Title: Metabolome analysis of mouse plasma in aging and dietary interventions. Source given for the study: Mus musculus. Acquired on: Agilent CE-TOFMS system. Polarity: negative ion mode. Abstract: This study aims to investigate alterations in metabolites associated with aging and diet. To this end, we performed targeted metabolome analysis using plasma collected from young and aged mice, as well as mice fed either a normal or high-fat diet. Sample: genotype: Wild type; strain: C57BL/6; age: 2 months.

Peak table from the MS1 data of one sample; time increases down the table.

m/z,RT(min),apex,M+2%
60.166,15.13,7.0e3,-
124.031,15.13,1.9e3,-
92.660,15.13,1.5e3,-
121.637,15.14,1.6e3,-
58.820,15.15,4.2e3,-
61.090,15.15,3.2e3,-
58.941,15.16,5.0e3,-
120.632,15.17,3.4e3,-
60.727,15.17,3.1e3,-
60.709,15.18,3.3e3,-
92.358,15.18,3.0e3,-
60.423,15.20,4.5e3,-
58.508,15.20,2.6e3,-
129.053,15.21,5.6e3,-
58.847,15.21,4.3e3,-
120.529,15.21,3.9e3,-
120.811,15.21,2.7e3,-
94.992,15.21,1.8e3,-
60.329,15.22,5.1e3,-
60.446,15.22,4.5e3,-
124.036,15.22,1.9e3,-
73.030,15.22,1.5e3,-
666.025,15.22,1.5e3,-
118.375,15.23,2.0e3,-
61.545,15.23,1.7e3,-
128.036,15.25,6.4e3,-
124.040,15.26,1.9e3,-
106.021,15.27,1.8e3,-
120.651,15.28,3.3e3,-
154.999,15.28,1.7e3,-
120.958,15.30,2.3e3,-
62.028,15.30,2.3e3,-
121.438,15.30,1.9e3,-
61.618,15.31,1.7e3,-
118.927,15.31,1.7e3,-
58.883,15.32,4.0e3,-
110.976,15.32,1.5e3,-
212.001,15.33,8.9e3,-
60.863,15.34,2.7e3,-
89.024,15.34,2.0e3,-
96.969,15.35,1.8e3,-
131.036,15.35,1.7e3,-
92.336,15.36,3.4e3,-
61.090,15.36,3.0e3,-
122.037,15.36,2.7e3,-
89.028,15.36,2.0e3,-
118.369,15.36,1.9e3,-
61.600,15.36,1.7e3,-
61.655,15.36,1.6e3,-
120.568,15.37,3.5e3,-
124.035,15.37,1.9e3,-
118.565,15.37,1.8e3,-
150.048,15.38,1.6e3,-
92.191,15.40,5.7e3,-
58.909,15.41,3.9e3,-
60.577,15.41,3.6e3,-
58.553,15.41,2.9e3,-
137.047,15.41,2.1e3,-
92.565,15.41,1.7e3,-
60.310,15.42,5.4e3,-
58.655,15.42,4.1e3,-
194.989,15.42,2.3e3,-
61.628,15.42,1.6e3,-
60.112,15.43,8.8e3,-
60.604,15.43,3.6e3,-
66.000,15.43,1.4e3,-
60.405,15.44,4.8e3,-
122.041,15.44,2.8e3,-
150.044,15.44,1.5e3,-
58.905,15.45,4.0e3,-
94.992,15.45,1.8e3,-
121.733,15.45,1.5e3,-
61.618,15.47,1.5e3,-
92.660,15.47,1.5e3,-
58.972,15.49,4.6e3,-
58.722,15.49,4.0e3,-
60.392,15.51,4.6e3,-
61.436,15.51,1.8e3,-
121.336,15.52,2.1e3,-
123.990,15.52,1.9e3,-
61.751,15.52,1.4e3,-
58.749,15.53,4.3e3,-
132.030,15.54,1.6e3,-
124.045,15.54,1.5e3,-
61.810,15.54,1.4e3,-
58.793,15.55,4.1e3,-
59.954,15.56,7.6e3,-
60.482,15.56,4.0e3,-
118.933,15.56,1.7e3,-
682.024,15.56,1.4e3,-
62.024,15.57,2.5e3,-
59.783,15.59,1.0e4,-
60.121,15.59,9.0e3,-
61.609,15.59,1.7e3,-
144.996,15.60,1.9e3,-
61.568,15.60,1.6e3,-
119.924,15.61,7.0e3,-
60.441,15.61,4.4e3,-
118.527,15.61,1.9e3,-
61.518,15.61,1.7e3,-
